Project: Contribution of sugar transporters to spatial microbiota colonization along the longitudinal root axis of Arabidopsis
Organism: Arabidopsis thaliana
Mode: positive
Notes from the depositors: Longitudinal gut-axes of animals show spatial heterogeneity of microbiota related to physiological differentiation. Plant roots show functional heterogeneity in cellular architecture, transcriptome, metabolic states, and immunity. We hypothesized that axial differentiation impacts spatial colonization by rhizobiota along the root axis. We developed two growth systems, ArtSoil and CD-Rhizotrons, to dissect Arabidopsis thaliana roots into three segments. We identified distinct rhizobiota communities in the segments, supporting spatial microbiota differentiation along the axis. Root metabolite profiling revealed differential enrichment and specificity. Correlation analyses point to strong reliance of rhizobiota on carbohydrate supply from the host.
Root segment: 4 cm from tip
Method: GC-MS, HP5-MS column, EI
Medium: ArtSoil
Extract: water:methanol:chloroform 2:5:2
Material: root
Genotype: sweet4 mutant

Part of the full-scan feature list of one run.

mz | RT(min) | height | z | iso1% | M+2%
163.0 | 5.13 | 4.5e4 | 1 | 16 | 13
176.1 | 5.14 | 3.4e4 | 1 | 19 | 26
66.0 | 5.16 | 2.7e4 | - | - | -
171.1 | 5.16 | 6.3e5 | 1 | 17 | 8
151.0 | 5.16 | 1.7e5 | 1 | 15 | 8
186.1 | 5.16 | 4.1e4 | 1 | 19 | 8
258.0 | 5.16 | 4.0e4 | 1 | 20 | 9
204.1 | 5.16 | 3.4e4 | 1 | 21 | 10
155.0 | 5.16 | 2.1e4 | - | - | -
64.0 | 5.16 | 1.8e4 | - | - | -
184.0 | 5.34 | 1.8e5 | 1 | 11 | 4
214.0 | 5.34 | 7.5e4 | 1 | 13 | -
229.1 | 5.34 | 3.0e4 | 1 | 12 | -
103.1 | 5.34 | 2.6e4 | - | - | -
143.0 | 5.34 | 2.1e4 | - | - | -
73.1 | 5.37 | 4.7e5 | 1 | 10 | 19
200.0 | 5.37 | 4.0e5 | 1 | 12 | 4
108.0 | 5.37 | 5.3e4 | 1 | 11 | -
89.0 | 5.37 | 5.0e4 | 1 | 14 | -
199.0 | 5.37 | 4.0e4 | - | - | -
88.0 | 5.37 | 3.5e4 | - | - | -
80.0 | 5.37 | 3.2e4 | - | - | -
81.0 | 5.37 | 2.0e4 | - | - | -
157.0 | 5.37 | 1.8e4 | 1 | 8 | -
103.0 | 5.39 | 3.5e4 | - | - | -
191.1 | 5.40 | 5.1e4 | 1 | 18 | 12
281.0 | 5.41 | 8.8e4 | 1 | 27 | 18
221.1 | 5.42 | 1.4e5 | 1 | 24 | 14
263.1 | 5.42 | 3.6e4 | 1 | 28 | -
126.0 | 5.45 | 2.1e4 | - | - | -
216.0 | 5.46 | 1.8e4 | 1 | 13 | 4
132.1 | 5.48 | 2.0e4 | - | - | -
71.1 | 5.52 | 5.2e4 | - | - | -
85.1 | 5.52 | 4.0e4 | - | - | -
70.1 | 5.52 | 2.0e4 | - | - | -
113.0 | 5.58 | 4.0e4 | 1 | 12 | -
281.0 | 5.64 | 2.2e4 | 1 | 30 | 21
85.1 | 5.67 | 2.5e4 | - | - | -
89.0 | 5.68 | 2.3e4 | 1 | 12 | -
104.1 | 5.68 | 2.3e4 | - | - | -
71.1 | 5.76 | 5.7e4 | - | - | -
70.1 | 5.76 | 2.1e4 | - | - | -
102.1 | 5.82 | 4.3e4 | - | - | -
175.1 | 5.87 | 2.1e4 | 1 | 13 | 5
131.1 | 5.88 | 6.2e4 | 1 | 15 | -
166.0 | 5.94 | 2.5e4 | - | - | -
152.0 | 5.95 | 1.7e5 | 1 | 13 | 4
167.0 | 5.95 | 2.1e4 | 1 | 21 | 5
207.0 | 5.97 | 1.7e5 | 1 | 21 | 14
295.1 | 5.97 | 5.2e4 | 1 | 31 | 17
71.1 | 6.14 | 7.6e4 | - | - | -
85.1 | 6.14 | 6.3e4 | - | - | -
70.1 | 6.14 | 2.0e4 | - | - | -
84.1 | 6.14 | 2.0e4 | - | - | -
207.0 | 6.17 | 3.4e5 | 1 | 21 | 12
295.1 | 6.17 | 9.8e4 | 1 | 31 | 18
191.0 | 6.17 | 1.8e4 | 1 | 21 | -
199.0 | 6.18 | 6.6e4 | 1 | 12 | 5
85.1 | 6.21 | 2.3e4 | - | - | -
71.1 | 6.21 | 2.9e4 | - | - | -
147.1 | 6.22 | 8.1e5 | 1 | 16 | 8
117.1 | 6.22 | 6.0e5 | 1 | 12 | 5
73.1 | 6.22 | 4.9e5 | 1 | 9 | 15
191.1 | 6.22 | 1.6e5 | 1 | 23 | 8
190.1 | 6.22 | 1.6e5 | - | - | -
219.1 | 6.22 | 6.5e4 | 1 | 19 | 10
66.0 | 6.22 | 5.2e4 | - | - | -
133.0 | 6.22 | 4.9e4 | - | - | -
131.0 | 6.22 | 3.8e4 | - | - | -
88.0 | 6.22 | 3.3e4 | - | - | -
173.1 | 6.32 | 2.2e4 | 1 | 15 | -
72.1 | 6.50 | 6.2e4 | - | - | -
201.1 | 6.62 | 5.5e4 | 1 | 16 | 5
83.1 | 6.62 | 1.8e4 | - | - | -
85.1 | 6.63 | 2.6e4 | - | - | -
71.1 | 6.64 | 4.0e4 | - | - | -
187.1 | 6.68 | 5.8e4 | 1 | 16 | 7
103.0 | 6.68 | 4.1e4 | 1 | 11 | -
116.1 | 6.69 | 2.5e5 | 1 | 12 | 5
102.1 | 6.87 | 1.5e5 | 1 | 14 | 4
204.1 | 6.87 | 2.1e4 | 1 | 24 | 11
169.1 | 6.88 | 4.8e4 | 1 | 14 | -
154.1 | 6.88 | 4.2e4 | - | - | -
97.1 | 6.88 | 3.9e4 | 1 | 12 | -
83.1 | 6.88 | 3.8e4 | 1 | 12 | -
87.1 | 6.88 | 2.1e4 | - | - | -
126.0 | 6.88 | 1.7e4 | - | - | -
281.0 | 6.92 | 3.5e4 | 1 | 30 | 17
169.1 | 6.95 | 4.3e4 | 1 | 11 | -
154.1 | 6.95 | 4.2e4 | 1 | 11 | -
83.1 | 6.95 | 3.8e4 | - | - | -
97.1 | 6.95 | 3.6e4 | 1 | 14 | -
87.1 | 6.95 | 1.9e4 | - | - | -
84.1 | 6.99 | 7.1e4 | 1 | 12 | -
265.1 | 6.99 | 5.4e4 | 1 | 16 | 6
226.1 | 6.99 | 4.0e4 | 1 | 15 | 4
183.1 | 6.99 | 3.5e4 | - | - | -
142.1 | 6.99 | 2.0e4 | - | - | -
211.1 | 6.99 | 2.0e4 | - | - | -
152.0 | 7.08 | 6.6e4 | 1 | 14 | 4
167.1 | 7.08 | 2.3e4 | 1 | 16 | 5
147.1 | 7.13 | 3.1e6 | 1 | 17 | 8
73.1 | 7.13 | 1.7e6 | 1 | 10 | 10
133.0 | 7.13 | 1.0e6 | 1 | 17 | 8
220.1 | 7.13 | 8.1e5 | 1 | 18 | 9
235.1 | 7.13 | 7.9e5 | 1 | 20 | 9
146.1 | 7.13 | 4.3e5 | - | - | -
160.0 | 7.13 | 2.7e5 | 1 | 16 | 25
86.0 | 7.13 | 2.4e5 | 1 | 14 | 15
72.1 | 7.13 | 1.9e5 | - | - | -
131.0 | 7.13 | 1.9e5 | - | - | -
100.0 | 7.13 | 1.9e5 | 1 | 12 | 22
89.0 | 7.13 | 1.7e5 | 1 | 9 | 6
103.0 | 7.13 | 1.5e5 | 1 | 14 | 15
205.1 | 7.13 | 1.3e5 | 1 | 20 | 10
190.1 | 7.13 | 1.2e5 | 1 | 19 | 9
174.0 | 7.13 | 8.7e4 | - | - | -
117.0 | 7.13 | 6.5e4 | - | - | -
132.1 | 7.13 | 6.4e4 | - | - | -
119.0 | 7.13 | 5.6e4 | 1 | 16 | 9
163.0 | 7.13 | 5.5e4 | 1 | 21 | 9
70.0 | 7.13 | 4.4e4 | - | - | -
115.0 | 7.13 | 3.2e4 | - | - | -
66.0 | 7.13 | 2.8e4 | - | - | -
118.0 | 7.13 | 2.4e4 | - | - | -
116.0 | 7.13 | 2.2e4 | - | - | -
175.0 | 7.13 | 2.1e4 | - | - | -
144.0 | 7.13 | 1.8e4 | - | - | -
61.0 | 7.13 | 1.8e4 | 1 | 8 | -
355.1 | 7.16 | 4.4e4 | 1 | 34 | 23
267.0 | 7.16 | 3.5e4 | 1 | 27 | 18
155.0 | 7.16 | 2.8e4 | 1 | 16 | 13
71.1 | 7.21 | 2.1e4 | - | - | -
86.1 | 7.27 | 8.5e4 | 1 | 8 | -
180.1 | 7.47 | 2.2e4 | 1 | 17 | 5
70.1 | 7.51 | 3.8e4 | - | - | -
281.0 | 7.52 | 1.5e5 | 1 | 29 | 17
86.1 | 7.52 | 6.9e4 | 1 | 10 | -
369.1 | 7.52 | 5.7e4 | 1 | 38 | 24
163.0 | 7.56 | 1.9e4 | 1 | 17 | 15
241.0 | 7.56 | 1.3e5 | 1 | 17 | 9
132.1 | 7.68 | 3.0e5 | 1 | 13 | -
73.1 | 7.68 | 2.2e5 | 1 | 10 | -
89.0 | 7.68 | 4.0e4 | 1 | 13 | -
102.1 | 7.68 | 3.3e4 | - | - | -
176.1 | 7.68 | 2.2e4 | 1 | 20 | 9
211.0 | 7.69 | 2.4e4 | 1 | 14 | 11
84.1 | 7.73 | 2.8e4 | - | - | -
71.1 | 7.74 | 1.7e5 | - | - | -
85.1 | 7.74 | 1.2e5 | 1 | 8 | -
70.1 | 7.74 | 3.9e4 | - | - | -
170.2 | 7.74 | 3.1e4 | 1 | 14 | -
99.1 | 7.74 | 2.8e4 | - | - | -
98.1 | 7.74 | 2.8e4 | - | - | -
113.1 | 7.74 | 2.2e4 | 1 | 9 | -
112.1 | 7.74 | 1.9e4 | - | - | -
71.1 | 7.89 | 2.1e4 | - | - | -
228.0 | 7.92 | 2.5e5 | 1 | 14 | 5
73.1 | 7.92 | 1.8e5 | 1 | 10 | -
184.0 | 7.92 | 1.2e5 | 1 | 12 | 5
134.0 | 7.92 | 8.4e4 | 1 | 12 | 19
110.0 | 7.92 | 6.4e4 | 1 | 4 | -
281.0 | 7.96 | 2.2e4 | 1 | 30 | 19
71.1 | 7.99 | 2.0e4 | - | - | -
144.1 | 7.99 | 2.9e5 | 1 | 14 | 5
73.1 | 7.99 | 9.8e4 | 1 | 10 | -
218.1 | 7.99 | 6.6e4 | 1 | 25 | 10
281.0 | 8.16 | 9.4e4 | 1 | 28 | 18
369.1 | 8.16 | 3.0e4 | 1 | 37 | 23
147.1 | 8.18 | 3.4e5 | 1 | 16 | 8
171.1 | 8.18 | 1.6e5 | 1 | 18 | 15
189.1 | 8.18 | 1.5e5 | - | - | -
99.0 | 8.18 | 3.4e4 | - | - | -
146.1 | 8.18 | 2.2e4 | - | - | -
73.1 | 8.28 | 8.9e4 | 1 | 11 | -
117.0 | 8.28 | 4.5e4 | 1 | 15 | -
116.0 | 8.28 | 2.2e4 | - | - | -
131.1 | 8.28 | 6.4e4 | 1 | 13 | -
179.0 | 8.32 | 4.9e4 | 1 | 16 | 6
135.0 | 8.32 | 2.6e4 | 1 | 14 | 5
105.0 | 8.32 | 2.6e4 | - | - | -
175.1 | 8.42 | 7.4e5 | 1 | 14 | 1
190.1 | 8.42 | 1.3e5 | 1 | 16 | 1
91.1 | 8.42 | 3.1e4 | 1 | 9 | 6
65.0 | 8.42 | 2.2e4 | - | - | -
117.0 | 8.42 | 2.1e4 | - | - | -
66.0 | 8.42 | 1.9e4 | - | - | -
80.0 | 8.42 | 1.9e4 | - | - | -
115.0 | 8.42 | 1.8e4 | - | - | -
132.1 | 8.44 | 4.9e4 | - | - | -
116.0 | 8.44 | 4.5e4 | - | - | -
71.1 | 8.45 | 3.0e4 | - | - | -
85.1 | 8.46 | 3.9e4 | 1 | 12 | -
201.1 | 8.46 | 2.8e4 | 1 | 17 | 5
131.1 | 8.50 | 2.7e4 | - | - | -
84.1 | 8.52 | 2.6e4 | - | - | -
174.1 | 8.57 | 2.7e5 | 1 | 20 | 9
100.1 | 8.57 | 3.1e4 | 1 | 15 | 11
86.0 | 8.57 | 2.6e4 | - | - | -
73.1 | 8.57 | 7.5e4 | 1 | 10 | -
158.1 | 8.62 | 1.3e5 | 1 | 15 | 4
71.1 | 8.64 | 6.6e4 | - | - | -
85.1 | 8.64 | 5.3e4 | 1 | 9 | -
218.1 | 8.65 | 1.0e5 | 1 | 24 | 11
204.1 | 8.65 | 4.2e4 | - | - | -
203.1 | 8.65 | 2.8e4 | - | - | -
129.0 | 8.65 | 2.8e4 | - | - | -
147.1 | 8.65 | 6.9e5 | 1 | 16 | 11
205.1 | 8.65 | 4.0e5 | 1 | 22 | -
117.0 | 8.65 | 1.4e5 | 1 | 13 | -
103.0 | 8.65 | 1.2e5 | 1 | 15 | -
87.0 | 8.65 | 2.0e4 | - | - | -
116.0 | 8.65 | 1.9e4 | - | - | -
299.1 | 8.66 | 8.4e6 | - | - | -
73.1 | 8.66 | 1.8e6 | 1 | 9 | 7
177.0 | 8.66 | 6.8e4 | - | - | -
105.0 | 8.66 | 3.7e4 | - | - | -
132.1 | 8.66 | 3.0e4 | - | - | -
163.0 | 8.66 | 2.8e4 | 1 | 21 | -
61.0 | 8.66 | 2.0e4 | 1 | 7 | 14
178.0 | 8.66 | 1.8e4 | - | - | -
300.1 | 8.66 | 3.8e6 | - | - | -
314.1 | 8.66 | 2.9e6 | 1 | 26 | 14
301.1 | 8.66 | 2.2e6 | 1 | 18 | 5
283.1 | 8.66 | 8.9e5 | 1 | 23 | 15
207.0 | 8.66 | 7.3e5 | 1 | 20 | 17
133.0 | 8.66 | 5.5e5 | 1 | 16 | -
193.0 | 8.66 | 5.0e5 | 1 | 19 | 21
191.0 | 8.66 | 4.2e5 | 1 | 21 | -
211.0 | 8.66 | 3.7e5 | 1 | 15 | 8
225.0 | 8.66 | 3.3e5 | 1 | 17 | -
135.0 | 8.66 | 2.0e5 | 1 | 12 | 30
131.0 | 8.66 | 1.6e5 | - | - | -
189.0 | 8.66 | 1.3e5 | 1 | 24 | -
227.0 | 8.66 | 1.1e5 | 1 | 14 | 7
269.0 | 8.66 | 1.1e5 | 1 | 22 | 13
151.0 | 8.66 | 1.0e5 | 1 | 11 | 13
221.1 | 8.66 | 1.0e5 | 1 | 23 | 19
115.0 | 8.66 | 7.7e4 | - | - | -
119.0 | 8.66 | 7.5e4 | - | - | -
181.0 | 8.66 | 7.1e4 | 1 | 14 | 24
179.0 | 8.66 | 5.7e4 | 1 | 22 | -
121.0 | 8.66 | 4.9e4 | 1 | 11 | 27
253.0 | 8.66 | 4.8e4 | 1 | 22 | -
165.0 | 8.66 | 4.8e4 | 1 | 18 | -
267.0 | 8.66 | 4.6e4 | 1 | 26 | -
255.0 | 8.66 | 3.7e4 | 1 | 21 | 13
166.9 | 8.66 | 2.6e4 | 1 | 14 | -
197.0 | 8.66 | 2.1e4 | 1 | 13 | -
130.0 | 8.71 | 2.1e4 | - | - | -
146.1 | 8.71 | 2.0e4 | - | - | -
180.0 | 8.83 | 2.5e4 | 1 | 16 | 5
158.1 | 8.87 | 1.1e5 | 1 | 15 | 5
73.1 | 8.87 | 6.3e4 | - | - | -
218.1 | 8.87 | 2.5e4 | - | - | -
117.0 | 8.87 | 2.2e4 | - | - | -
130.0 | 8.87 | 1.9e4 | - | - | -
102.1 | 8.90 | 2.6e4 | - | - | -
142.1 | 8.91 | 3.8e4 | 1 | 17 | 5
174.1 | 9.02 | 2.1e5 | 1 | 19 | 8
248.1 | 9.02 | 4.4e4 | 1 | 27 | 13
86.0 | 9.02 | 2.2e4 | - | - | -
147.1 | 9.03 | 4.3e5 | 1 | 16 | 9
73.1 | 9.03 | 1.1e5 | 1 | 10 | -
247.1 | 9.04 | 5.8e4 | - | - | -
341.0 | 9.09 | 9.0e4 | 1 | 34 | 23
325.0 | 9.09 | 1.9e4 | 1 | 34 | 24
429.1 | 9.10 | 4.5e4 | 1 | 45 | -
71.1 | 9.14 | 3.2e4 | - | - | -
85.1 | 9.14 | 2.4e4 | - | - | -
245.0 | 9.38 | 3.3e4 | 1 | 22 | 9
215.1 | 9.51 | 3.5e4 | 1 | 18 | 6
73.1 | 9.51 | 5.1e4 | - | - | -
145.1 | 9.51 | 4.0e5 | 1 | 10 | -
115.1 | 9.51 | 3.9e5 | 1 | 9 | 6
97.1 | 9.51 | 3.6e5 | 1 | 9 | 4
127.1 | 9.51 | 2.2e5 | - | - | -
129.1 | 9.51 | 1.6e5 | 1 | 13 | 16
69.1 | 9.51 | 1.2e5 | - | - | -
111.1 | 9.51 | 8.6e4 | 1 | 10 | -
128.1 | 9.51 | 7.9e4 | - | - | -
109.1 | 9.51 | 7.5e4 | - | - | -
72.1 | 9.51 | 4.9e4 | - | - | -
71.1 | 9.51 | 4.9e4 | - | - | -
83.1 | 9.51 | 3.6e4 | - | - | -
87.1 | 9.51 | 3.2e4 | 1 | 7 | 19
85.1 | 9.51 | 2.7e4 | - | - | -
113.1 | 9.51 | 2.6e4 | - | - | -
114.1 | 9.51 | 2.4e4 | - | - | -
84.1 | 9.51 | 2.4e4 | - | - | -
201.2 | 9.52 | 2.7e4 | 1 | 14 | 4
241.1 | 9.55 | 2.5e4 | 1 | 20 | 9
217.1 | 9.60 | 2.2e4 | - | - | -
204.1 | 9.60 | 2.1e6 | 1 | 20 | 9
218.1 | 9.60 | 1.3e6 | 1 | 20 | 9
73.1 | 9.60 | 6.4e5 | 1 | 9 | 13
147.1 | 9.60 | 3.9e5 | 1 | 16 | 11
100.1 | 9.60 | 2.1e5 | - | - | -
188.1 | 9.60 | 2.0e5 | - | - | -
278.1 | 9.60 | 1.5e5 | 1 | 26 | 13
189.1 | 9.60 | 7.8e4 | - | - | -
116.0 | 9.60 | 7.0e4 | - | - | -
216.1 | 9.60 | 6.7e4 | - | - | -
133.0 | 9.60 | 6.2e4 | - | - | -
117.0 | 9.60 | 4.7e4 | - | - | -
114.1 | 9.60 | 3.9e4 | - | - | -
101.1 | 9.60 | 3.4e4 | - | - | -
132.0 | 9.60 | 3.4e4 | - | - | -
131.0 | 9.60 | 3.3e4 | - | - | -
190.0 | 9.60 | 2.9e4 | - | - | -
103.0 | 9.60 | 2.8e4 | 1 | 14 | 17
130.0 | 9.60 | 2.6e4 | - | - | -
115.1 | 9.60 | 2.2e4 | - | - | -
174.0 | 9.60 | 2.1e4 | - | - | -
191.1 | 9.60 | 1.8e4 | 1 | 22 | -
306.1 | 9.61 | 9.7e4 | 1 | 27 | 14
156.1 | 9.65 | 5.4e4 | 1 | 16 | 5
141.1 | 9.72 | 2.1e4 | 1 | 15 | 7
117.1 | 9.82 | 8.8e4 | 1 | 12 | 5
73.1 | 9.82 | 7.7e4 | 1 | 12 | -
306.1 | 9.82 | 4.3e4 | 1 | 32 | 16
234.1 | 9.82 | 2.5e4 | 1 | 25 | 9
233.1 | 9.82 | 2.1e4 | - | - | -
143.1 | 9.82 | 2.1e4 | - | - | -
201.1 | 9.83 | 2.7e4 | 1 | 17 | -
218.1 | 9.90 | 3.5e5 | - | - | -
219.1 | 9.90 | 3.4e5 | 1 | 25 | 10
73.1 | 9.90 | 2.6e5 | 1 | 10 | -
117.1 | 9.90 | 1.8e5 | 1 | 12 | 6
291.1 | 9.90 | 1.4e5 | - | - | -
292.1 | 9.90 | 8.6e4 | - | - | -
101.1 | 9.90 | 7.6e4 | - | - | -
128.1 | 9.90 | 4.3e4 | - | - | -
129.1 | 9.90 | 3.9e4 | - | - | -
100.1 | 9.90 | 3.8e4 | - | - | -
293.1 | 9.90 | 3.3e4 | 1 | 30 | 7
203.1 | 9.90 | 2.9e4 | - | - | -
131.0 | 9.90 | 2.8e4 | - | - | -
202.1 | 9.90 | 2.8e4 | - | - | -
320.1 | 9.90 | 2.4e4 | 1 | 30 | 18
133.0 | 9.90 | 2.3e4 | - | - | -
130.0 | 9.90 | 2.2e4 | - | - | -
71.1 | 9.91 | 1.3e5 | 1 | 11 | -
70.1 | 9.91 | 2.4e4 | - | - | -
84.1 | 9.91 | 1.9e4 | - | - | -
85.1 | 9.91 | 9.6e4 | 1 | 12 | 7
99.1 | 9.91 | 2.8e4 | - | - | -
127.1 | 9.91 | 2.1e4 | - | - | -
198.2 | 9.91 | 1.9e4 | 1 | 19 | 5
113.1 | 9.91 | 1.7e4 | - | - | -
221.1 | 9.99 | 3.9e4 | 1 | 24 | 14
201.1 | 10.04 | 2.9e4 | 1 | 19 | 7
73.1 | 10.22 | 4.0e4 | - | - | -
160.1 | 10.22 | 3.5e4 | 1 | 13 | -
218.1 | 10.39 | 4.0e4 | 1 | 22 | 11
281.0 | 10.89 | 3.9e4 | 1 | 28 | 19
73.1 | 10.92 | 2.0e5 | 1 | 9 | -
133.0 | 10.92 | 3.1e4 | - | - | -
147.1 | 10.93 | 2.7e5 | 1 | 16 | 10
233.1 | 10.93 | 1.0e5 | 1 | 20 | 10
245.0 | 10.93 | 5.4e4 | 1 | 21 | 13
189.1 | 10.93 | 4.0e4 | - | - | -
190.1 | 10.93 | 3.4e4 | - | - | -
191.1 | 10.93 | 2.8e4 | 1 | 23 | 10
175.0 | 10.93 | 2.3e4 | 1 | 18 | 17
335.1 | 10.93 | 2.3e4 | 1 | 28 | 14
101.0 | 10.93 | 1.9e4 | 1 | 13 | -
307.1 | 10.93 | 1.8e4 | 1 | 28 | 15
73.1 | 11.03 | 4.8e4 | 1 | 12 | -
117.0 | 11.03 | 3.2e4 | 1 | 14 | 8
116.0 | 11.03 | 1.9e4 | - | - | -
159.1 | 11.11 | 1.5e5 | 1 | 16 | 5
83.1 | 11.11 | 8.2e4 | 1 | 9 | -
139.1 | 11.11 | 3.0e4 | 1 | 12 | 26
213.1 | 11.11 | 2.2e4 | - | - | -
125.1 | 11.11 | 2.2e4 | - | - | -
127.1 | 11.11 | 1.9e4 | 1 | 16 | -
73.1 | 11.11 | 9.4e4 | 1 | 11 | -
155.1 | 11.11 | 8.1e4 | 1 | 14 | 5
97.1 | 11.11 | 7.4e4 | 1 | 9 | 8
75.0 | 11.11 | 6.3e4 | 1 | 9 | -
216.1 | 11.11 | 5.5e4 | 1 | 26 | 6
245.1 | 11.11 | 5.1e4 | 1 | 23 | 7
215.1 | 11.11 | 4.9e4 | - | - | -
143.0 | 11.11 | 4.6e4 | 1 | 16 | 25
69.1 | 11.11 | 3.6e4 | - | - | -
117.0 | 11.11 | 3.1e4 | 1 | 14 | 10
231.1 | 11.11 | 2.3e4 | 1 | 18 | 8
111.1 | 11.11 | 1.9e4 | 1 | 13 | -
176.1 | 11.23 | 3.2e4 | 1 | 16 | 11
217.1 | 11.23 | 3.7e4 | - | - | -
232.1 | 11.25 | 3.4e5 | 1 | 20 | 9
218.1 | 11.25 | 6.4e4 | 1 | 22 | 10
100.1 | 11.25 | 4.8e4 | 1 | 14 | 8
202.1 | 11.25 | 2.8e4 | 1 | 19 | 27
188.1 | 11.25 | 2.7e4 | - | - | -
73.1 | 11.26 | 2.2e5 | 1 | 10 | -
156.1 | 11.27 | 7.8e5 | 1 | 14 | 5
258.1 | 11.27 | 8.9e4 | 1 | 23 | 10
230.1 | 11.27 | 6.7e4 | 1 | 21 | -
